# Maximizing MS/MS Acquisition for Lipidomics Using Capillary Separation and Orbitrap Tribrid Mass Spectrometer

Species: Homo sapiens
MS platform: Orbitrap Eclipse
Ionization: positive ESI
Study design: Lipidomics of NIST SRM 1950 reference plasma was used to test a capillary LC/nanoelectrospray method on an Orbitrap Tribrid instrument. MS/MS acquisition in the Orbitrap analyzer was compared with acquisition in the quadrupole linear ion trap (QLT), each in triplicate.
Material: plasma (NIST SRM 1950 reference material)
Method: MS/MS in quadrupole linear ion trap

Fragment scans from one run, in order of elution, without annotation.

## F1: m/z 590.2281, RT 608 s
449.3150 6; 142.0510 100; 123.1420 4; 88.0770 12

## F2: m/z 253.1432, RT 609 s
197.0571 100; 182.0310 58; 179.0520 35; 140.9931 58; 123.0380 45; 121.0640 37; 109.0950 35; 98.9530 74; 95.1010 38; 56.9741 50

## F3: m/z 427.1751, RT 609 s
216.1490 4; 203.0791 100; 202.1040 5; 185.1171 26; 139.1151 29; 123.1440 5; 121.0760 13; 81.0350 5; 71.0370 14; 56.9641 7

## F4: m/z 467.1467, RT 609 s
450.2141 17; 411.0830 24; 394.1290 100; 393.0450 35; 337.9860 10; 337.2120 5; 184.0551 4; 180.9451 9; 123.1391 5; 84.1070 4

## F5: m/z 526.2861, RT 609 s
485.2820 14; 476.3620 69; 375.7541 100; 334.7151 44; 325.7420 18; 202.1181 22; 184.1890 35; 123.1671 24; 102.1340 90; 84.0820 16

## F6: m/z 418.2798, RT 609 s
383.2820 100; 229.1621 73; 202.1510 45; 142.0160 38; 123.0701 85; 121.1360 30; 109.0280 31; 102.0981 37; 95.1100 30; 81.0020 39

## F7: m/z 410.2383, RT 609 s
376.4021 51; 375.0550 44; 286.3030 57; 202.1410 47; 113.0191 44; 101.0630 83; 99.0640 100; 97.0071 72; 85.0210 69; 83.1150 43

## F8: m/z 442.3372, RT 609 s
335.1480 61; 285.1850 45; 228.1351 29; 216.0771 100; 202.0611 46; 184.1481 49; 123.1380 73; 102.0881 58; 99.1100 27; 58.9490 41

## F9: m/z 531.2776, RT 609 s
513.3330 60; 309.0781 32; 267.0960 28; 251.1140 33; 196.9620 33; 181.0771 28; 137.1020 67; 123.0070 100; 102.1370 37; 100.1150 37

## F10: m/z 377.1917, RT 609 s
335.1291 30; 234.1680 100; 184.1600 45; 125.0930 49; 123.0870 70; 122.1200 27; 84.0301 58; 83.0780 28; 55.9370 61; 54.9550 29

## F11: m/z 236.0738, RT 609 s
218.9561 100; 218.0270 15; 180.0630 39; 179.0930 13; 140.9690 38; 94.9740 31; 77.0571 8; 57.9811 15; 56.9580 50; 56.0180 11

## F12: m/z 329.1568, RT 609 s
311.0991 7; 255.1240 13; 222.0310 9; 197.0831 12; 183.0630 10; 177.0011 6; 174.8730 13; 164.8891 6; 122.9710 12; 98.9380 100

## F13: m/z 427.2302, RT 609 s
216.0890 5; 203.1720 100; 202.1310 6; 185.0970 28; 139.1230 28; 123.0770 6; 121.1441 12; 71.0210 14; 57.0000 10

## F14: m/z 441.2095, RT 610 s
423.1940 8; 352.0820 31; 345.6850 9; 202.2060 18; 184.1740 13; 133.0211 9; 123.1060 24; 119.0320 7; 102.1000 15; 98.9090 100

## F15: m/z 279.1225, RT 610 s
219.0800 8; 148.9651 100; 87.1120 5; 56.9520 15

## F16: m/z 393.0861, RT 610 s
337.0551 100; 83.0210 20; 57.0230 9

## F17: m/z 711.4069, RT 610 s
694.2151 29; 643.3880 27; 589.3221 26; 499.2811 27; 498.5110 26; 360.0460 28; 216.1541 80; 166.2090 29; 123.0481 100; 84.0540 30

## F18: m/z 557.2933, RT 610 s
539.3570 40; 510.1481 51; 497.1650 45; 351.1780 44; 343.2200 57; 309.1600 39; 238.9381 49; 216.1300 100; 180.9880 67; 102.0691 45

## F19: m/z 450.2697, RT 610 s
394.0400 100; 393.0740 26; 338.0530 53; 337.0840 39; 184.0841 4; 123.0560 6; 119.0360 6; 99.0941 6; 57.0241 4

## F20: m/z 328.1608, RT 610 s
239.1120 100; 225.0260 41; 221.0090 66; 202.0350 53; 196.2121 23; 143.1250 32; 123.1520 57; 99.0460 26; 85.0910 32; 81.0490 24

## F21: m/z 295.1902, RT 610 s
253.0520 12; 228.0320 11; 227.0560 12; 225.9660 100; 224.9400 34; 222.1050 9; 91.0881 28; 73.9550 6; 73.0370 11; 56.9250 9

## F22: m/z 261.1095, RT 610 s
242.9450 100; 219.1620 65; 215.1210 86; 164.9740 78; 159.0760 70; 149.0100 59; 135.0510 89; 123.1311 64; 80.9940 97; 56.9121 63

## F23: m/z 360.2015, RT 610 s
216.1390 31; 202.0940 31; 163.0051 100; 159.0280 35; 123.0480 70; 102.0530 87; 99.0891 81; 84.9820 34; 83.0320 36; 81.0891 34

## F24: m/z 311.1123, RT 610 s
293.0250 7; 251.2120 7; 239.0070 100; 225.0540 37; 221.1320 85; 165.1130 9; 146.9751 19; 123.0990 13; 72.9930 17; 57.0370 9

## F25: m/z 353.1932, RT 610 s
335.1460 34; 293.1870 29; 279.1920 29; 237.1130 17; 221.0591 18; 189.0871 100; 165.0540 39; 121.0100 20; 99.1140 35; 81.0020 18

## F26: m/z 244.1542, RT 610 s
226.0871 94; 180.1510 70; 163.1181 34; 159.9280 24; 95.0461 22; 84.9800 20; 83.1131 100; 81.0660 22; 72.9620 21; 54.9261 63

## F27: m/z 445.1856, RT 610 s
359.9490 20; 149.0720 17; 147.0571 34; 135.0800 18; 133.0161 28; 129.1080 15; 119.0431 100; 110.9830 7; 99.0650 29; 68.9650 23

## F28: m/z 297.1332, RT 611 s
227.0250 22; 225.0611 7; 165.1221 22; 133.0800 100; 123.1280 6; 83.0960 6; 81.1131 7; 72.9881 6; 69.0110 6; 54.9601 7

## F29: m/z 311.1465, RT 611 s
293.1480 10; 239.0230 100; 225.0260 38; 221.1160 67; 147.0840 10; 123.0910 12; 91.0840 16; 73.0270 16; 68.9701 7; 56.9611 8

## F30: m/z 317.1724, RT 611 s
299.1220 32; 271.2370 30; 217.0961 100; 216.1850 60; 202.0541 41; 123.1320 71; 102.0080 54; 86.0070 24; 85.0140 58; 81.0580 28

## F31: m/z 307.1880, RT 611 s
289.1140 91; 271.1581 46; 247.0181 82; 189.0870 49; 165.0460 66; 149.0141 50; 122.9901 56; 121.0210 100; 109.0601 55; 95.0181 51

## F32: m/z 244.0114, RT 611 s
226.1180 62; 180.1530 38; 163.0810 27; 102.0210 18; 97.0530 16; 83.1040 100; 81.0570 18; 72.9361 24; 57.0390 15; 54.9330 70

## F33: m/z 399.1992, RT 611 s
213.0750 100; 202.0930 58; 199.1371 53; 184.1140 30; 129.0421 36; 123.0981 78; 111.1110 31; 101.0870 43; 71.0760 30; 56.9020 40

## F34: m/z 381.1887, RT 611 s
381.1830 100; 363.1970 17; 345.1340 11; 307.0320 8; 284.8250 8; 209.0690 9; 203.1321 9; 202.0390 12; 143.0801 10; 123.1060 22

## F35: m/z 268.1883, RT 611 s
250.1900 100; 177.0780 28; 151.9110 20; 151.1290 22; 144.9970 18; 123.0910 24; 109.1140 16; 89.0430 18; 59.0200 32; 57.0300 23

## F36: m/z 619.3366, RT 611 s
601.3220 29; 583.3110 39; 556.1520 17; 419.4770 34; 419.0901 100; 383.2520 59; 211.1730 17; 202.1300 92; 136.1311 25; 123.1610 62

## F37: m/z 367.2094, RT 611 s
367.2101 69; 349.1920 6; 307.1070 5; 293.2440 4; 279.2701 4; 251.0790 4; 203.0000 100; 202.1380 5; 123.0900 9; 59.0140 11

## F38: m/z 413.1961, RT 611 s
281.0900 26; 267.2520 30; 251.1610 37; 202.1240 30; 142.9050 29; 133.0011 100; 123.1160 63; 119.1210 37; 111.0110 32; 82.9760 27

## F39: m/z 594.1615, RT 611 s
577.1480 100; 356.1970 10; 314.2740 8; 193.0590 8; 184.1440 19; 149.0180 11; 123.1160 13; 112.9911 8; 102.1010 10; 84.0691 8

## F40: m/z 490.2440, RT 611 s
473.2240 93; 419.9731 40; 390.1390 32; 285.2550 31; 278.9940 36; 216.1211 33; 193.0671 39; 132.9980 100; 123.0850 57; 102.1160 49

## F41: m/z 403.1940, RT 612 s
296.1451 79; 239.9660 69; 239.0230 47; 226.0250 100; 224.9881 88; 222.0851 52; 221.0650 42; 202.0741 31; 123.0730 45; 99.0641 56

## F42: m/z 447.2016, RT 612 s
151.0231 22; 149.0380 16; 135.0901 63; 134.0791 26; 132.9630 56; 129.0100 12; 120.0800 13; 119.0680 100; 117.0110 12; 68.9270 9

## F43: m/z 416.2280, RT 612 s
363.2040 10; 346.0170 13; 216.1001 97; 202.0760 79; 159.0240 13; 123.1431 56; 120.0140 69; 119.0770 100; 111.0210 12; 80.9630 12

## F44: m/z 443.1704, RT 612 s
355.0990 15; 285.0360 14; 255.0680 18; 239.0741 100; 221.1051 69; 166.9780 17; 149.1051 23; 133.0760 68; 123.0270 35; 119.0201 26

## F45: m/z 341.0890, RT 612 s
325.1750 8; 324.8250 14; 323.2440 8; 177.0280 100; 164.9390 7; 133.0980 25; 123.0590 12; 98.9730 28; 91.0350 44; 72.9341 54

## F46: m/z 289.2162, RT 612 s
271.2650 43; 144.9460 44; 123.1580 76; 121.1060 100; 109.0271 53; 98.9741 61; 97.0971 82; 95.1280 44; 85.0001 46; 81.0270 52

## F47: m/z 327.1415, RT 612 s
309.2080 10; 250.9540 10; 233.0540 21; 214.9970 9; 174.9270 17; 163.9610 10; 153.0000 12; 123.0280 15; 98.9380 100; 95.0660 10

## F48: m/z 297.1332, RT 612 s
280.2211 21; 227.9821 34; 226.9500 19; 226.0430 23; 167.1351 33; 166.0370 33; 165.0220 28; 134.0760 100; 132.9971 68; 109.0240 24

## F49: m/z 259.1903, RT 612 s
215.0690 80; 213.1110 77; 171.0200 54; 159.0230 64; 157.0550 67; 128.9400 88; 123.0870 45; 111.0461 57; 101.1170 100; 95.1340 85

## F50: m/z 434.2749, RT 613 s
434.2760 100; 416.1040 10; 399.2840 19; 234.1210 9; 216.1100 9; 202.0801 8; 123.0751 17; 121.0800 8; 119.0141 12; 99.0280 8

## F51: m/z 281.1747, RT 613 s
266.9250 38; 165.0661 57; 164.0701 47; 162.9580 72; 135.0640 27; 133.0201 24; 117.0841 100; 91.0740 25; 72.9840 25; 56.9600 26

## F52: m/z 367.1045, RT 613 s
293.1870 5; 244.0070 24; 226.0060 11; 203.0430 100; 202.1700 5; 164.9580 4; 123.0730 9; 84.9430 6; 58.8871 8

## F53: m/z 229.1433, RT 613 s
113.9871 12; 109.0991 12; 108.0850 18; 100.0281 100; 96.1001 13; 95.0721 17; 83.0690 12; 81.1070 12; 69.0151 21; 55.0210 14

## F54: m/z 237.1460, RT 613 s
219.1240 72; 191.1890 96; 181.0780 66; 178.9660 100; 163.0420 94; 149.0421 69; 135.0130 98; 121.0510 71; 95.0571 83; 56.9701 87

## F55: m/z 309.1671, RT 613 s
291.1451 16; 249.1310 8; 235.1201 10; 145.0270 14; 137.0000 11; 135.1141 8; 133.0870 9; 123.0340 57; 58.9740 100; 56.9630 19

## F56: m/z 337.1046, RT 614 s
290.9841 11; 227.0870 14; 202.1490 20; 174.9491 13; 163.0011 14; 159.0380 10; 151.0000 12; 141.1190 13; 123.0670 17; 83.0151 100

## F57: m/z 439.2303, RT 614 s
421.1310 89; 403.1710 40; 351.1500 36; 345.1130 70; 251.0661 45; 241.0570 49; 225.0890 67; 193.1441 32; 123.1250 69; 121.0450 100

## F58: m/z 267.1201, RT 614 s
249.0410 100; 225.1670 61; 123.0690 78; 109.1230 61; 98.9790 49; 95.1200 63; 85.0200 59; 81.0350 63; 69.0620 50; 56.9730 93

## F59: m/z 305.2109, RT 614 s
305.2080 93; 287.1340 17; 259.1480 8; 245.2321 8; 171.0250 8; 164.0330 100; 123.1021 18; 121.0400 13; 119.0210 10; 109.0510 9

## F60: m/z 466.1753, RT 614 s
449.1940 16; 393.0850 100; 337.0390 19

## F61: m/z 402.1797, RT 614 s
296.0790 88; 240.0800 69; 239.0170 60; 226.0490 100; 225.0600 92; 222.0690 37; 221.0370 42; 123.0480 43; 99.9980 32; 98.9400 97

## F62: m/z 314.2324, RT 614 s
225.0990 74; 149.9960 33; 149.0090 46; 123.1301 9; 100.0670 9; 92.0810 56; 91.0070 100; 85.0530 40; 81.0891 35; 54.9720 71

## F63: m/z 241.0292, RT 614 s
223.1331 89; 213.1490 42; 120.9940 55; 109.0670 50; 105.0750 43; 95.0190 57; 82.9850 47; 69.0280 63; 57.0020 100; 54.9650 48

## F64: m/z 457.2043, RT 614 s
407.3011 30; 284.9460 36; 251.1010 27; 202.1730 52; 184.0640 27; 137.0651 51; 133.0320 35; 123.0940 100; 121.0541 35; 102.0830 54

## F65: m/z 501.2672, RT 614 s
465.1931 31; 441.1260 27; 313.1030 28; 295.2550 46; 255.1610 37; 237.0711 34; 223.1950 32; 195.0401 42; 183.1230 29; 123.0440 100

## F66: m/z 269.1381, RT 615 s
252.0220 18; 210.1920 17; 158.0150 31; 138.0550 34; 121.1311 15; 100.0580 41; 99.0260 100; 80.9840 20; 70.9931 17; 56.9560 22

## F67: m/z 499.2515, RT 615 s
481.3580 30; 392.2211 37; 367.3670 24; 298.2341 33; 293.1090 27; 285.1541 46; 216.1060 88; 202.1370 44; 136.8840 26; 123.0370 100

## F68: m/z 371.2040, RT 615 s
355.0670 25; 300.9760 18; 284.9810 60; 147.0860 48; 129.0811 100; 111.0061 78; 101.0301 48; 91.0851 51; 72.9491 40; 71.0141 20

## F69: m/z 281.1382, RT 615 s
266.9580 33; 263.0650 23; 165.0350 60; 163.9910 52; 163.0110 56; 123.1540 26; 117.0580 100; 115.0981 21; 95.0490 25; 56.9940 24

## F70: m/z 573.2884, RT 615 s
477.8500 100; 329.1990 27; 309.1210 26; 284.1650 29; 254.9341 28; 201.9340 34; 196.9980 26; 136.9981 30; 123.0410 76; 83.9840 35

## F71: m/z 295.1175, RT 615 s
277.0951 7; 226.9491 17; 225.0930 100; 221.0771 11; 133.0470 5; 123.1031 6; 91.0380 23; 84.9850 5; 73.0110 21; 57.0041 21

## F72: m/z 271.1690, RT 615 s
253.1241 80; 213.0280 52; 197.1071 100; 171.0470 50; 169.0140 83; 142.0710 59; 123.0740 57; 121.0490 50; 80.9990 46; 56.9141 64

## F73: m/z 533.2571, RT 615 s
299.0830 26; 295.1090 15; 255.2690 17; 239.0940 100; 225.0250 64; 221.0550 61; 167.0141 24; 149.0110 37; 123.0621 28; 102.0671 17

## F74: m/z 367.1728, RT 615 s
326.0560 6; 307.1710 6; 293.0820 4; 243.9450 21; 225.9730 12; 203.0150 100; 122.9950 5; 84.9760 4; 58.9390 9; 56.9310 5

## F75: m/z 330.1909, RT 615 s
266.9861 19; 190.1110 31; 148.8880 29; 115.0410 100; 99.9520 19; 99.0240 45; 91.1090 67; 86.1140 22; 85.1040 22; 81.0411 33

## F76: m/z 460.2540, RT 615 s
360.0330 42; 300.2050 27; 246.1380 75; 238.9150 30; 226.1010 33; 225.0270 39; 216.1870 100; 166.9951 26; 148.9801 27; 123.1250 60

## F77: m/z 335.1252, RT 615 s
318.2120 63; 203.1241 52; 201.9571 92; 195.0981 57; 148.9531 52; 123.1190 100; 122.0820 62; 97.0940 84; 95.0150 48; 85.1080 53

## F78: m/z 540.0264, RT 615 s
522.2661 45; 416.0230 40; 399.1611 38; 397.9940 75; 334.7831 45; 301.9720 40; 300.8570 50; 298.9961 40; 216.1740 100; 101.9690 47

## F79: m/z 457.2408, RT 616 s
335.1400 41; 334.7231 19; 200.1140 37; 137.1051 37; 135.0521 17; 132.9630 30; 123.0240 100; 121.0040 26; 118.9911 19; 102.1210 51

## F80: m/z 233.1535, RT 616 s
215.0401 100; 205.0640 70; 187.1260 62; 159.1190 59; 148.9831 79; 145.0940 54; 133.0930 56; 95.0380 57; 58.9330 56; 56.9830 99

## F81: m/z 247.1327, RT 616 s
229.2200 100; 219.0320 55; 191.2231 44; 187.0981 74; 173.0770 60; 165.0960 52; 135.0620 43; 121.1611 48; 107.0311 46; 68.9360 44

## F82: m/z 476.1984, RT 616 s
461.4380 51; 372.1371 51; 298.0701 49; 297.0150 52; 241.1840 71; 240.0680 67; 227.0480 54; 222.1110 74; 149.0460 49; 123.0860 100

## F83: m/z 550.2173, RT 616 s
372.1800 61; 356.1700 64; 338.2660 50; 298.0630 49; 241.0430 96; 240.0980 64; 239.0050 67; 225.0470 100; 222.0900 83; 221.0630 64

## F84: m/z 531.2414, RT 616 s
513.2270 49; 485.1570 26; 411.3971 25; 271.2220 23; 253.1070 31; 196.9621 38; 195.0790 31; 184.0241 27; 137.0670 81; 123.0591 100

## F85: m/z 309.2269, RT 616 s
293.1490 11; 253.0780 8; 239.0360 100; 225.0921 36; 221.0970 70; 146.9140 20; 123.0501 15; 109.0461 8; 91.0681 17; 72.9810 16

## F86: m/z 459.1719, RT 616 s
301.1930 21; 255.1590 21; 241.0141 28; 239.1560 27; 227.0010 23; 167.0030 24; 149.0080 33; 133.0600 100; 122.9660 25; 119.1210 27

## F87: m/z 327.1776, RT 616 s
267.0980 9; 250.9850 21; 233.0460 33; 215.0840 10; 174.9490 16; 163.9621 12; 152.9281 16; 123.1270 11; 121.1070 9; 98.9341 100

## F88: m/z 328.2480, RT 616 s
239.0760 100; 228.2260 46; 221.0580 99; 202.0880 87; 145.0681 52; 123.1320 76; 102.0880 43; 98.9761 64; 84.9990 46; 80.9940 56

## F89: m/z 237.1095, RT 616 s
219.0450 80; 208.9100 67; 179.0990 71; 163.0330 97; 161.1080 69; 135.1570 100; 121.1111 72; 95.0431 83; 58.9360 83; 57.0001 87

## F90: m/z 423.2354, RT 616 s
363.0781 15; 344.9410 19; 285.0830 67; 216.1850 39; 202.0410 75; 184.1321 17; 143.0190 23; 123.9881 19; 123.0521 100; 121.0330 15

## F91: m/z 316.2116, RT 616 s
316.2141 65; 260.1070 4; 216.0981 100; 184.1690 9; 176.0940 27; 158.9970 15; 102.1131 38; 85.0411 26; 84.0830 5; 81.0191 6

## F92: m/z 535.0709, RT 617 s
517.3530 29; 347.8881 33; 334.7141 46; 225.0010 39; 223.1030 27; 221.1580 27; 188.1580 40; 166.9981 34; 122.9941 39; 61.9410 100

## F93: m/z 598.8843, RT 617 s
548.8140 69; 476.7600 44; 476.2280 40; 376.2980 39; 375.8690 41; 246.1380 94; 202.0620 49; 123.1021 100; 102.1141 98; 84.0431 38

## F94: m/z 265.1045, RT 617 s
247.1111 67; 223.1070 100; 166.9321 48; 164.9761 43; 149.0390 47; 133.0961 41; 123.0770 54; 109.0861 67; 95.0670 50; 81.0530 47

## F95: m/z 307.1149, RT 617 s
289.2300 61; 248.9180 45; 247.0650 54; 189.2310 47; 177.0210 35; 165.1170 97; 123.1230 79; 120.9861 100; 58.9980 56; 57.0491 38

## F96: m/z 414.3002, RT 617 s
339.2701 100; 284.7730 94; 229.1561 44; 215.0391 64; 202.0320 69; 158.0780 48; 143.0710 46; 123.0360 85; 80.9570 51; 75.9840 79

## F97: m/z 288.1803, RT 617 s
271.1460 39; 270.1040 26; 253.1550 31; 225.0960 34; 197.1370 48; 169.0490 28; 165.0371 31; 123.1261 48; 84.9921 82; 74.0771 100

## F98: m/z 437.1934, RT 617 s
365.9760 28; 317.8180 33; 216.0531 90; 202.0580 80; 184.1260 62; 123.1200 100; 101.9631 36; 99.0340 30; 84.1171 26; 80.9990 28

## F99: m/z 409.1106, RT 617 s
391.4230 13; 351.0920 16; 349.0920 39; 335.1250 25; 303.2750 19; 270.9970 100; 228.9901 86; 191.2001 13; 122.9950 29; 109.1131 18

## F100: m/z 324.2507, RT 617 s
324.2520 100; 306.0450 8; 250.1720 99; 202.1700 18; 144.9930 21; 102.1410 16; 101.0130 13; 88.0771 8; 81.0900 12; 59.0380 11
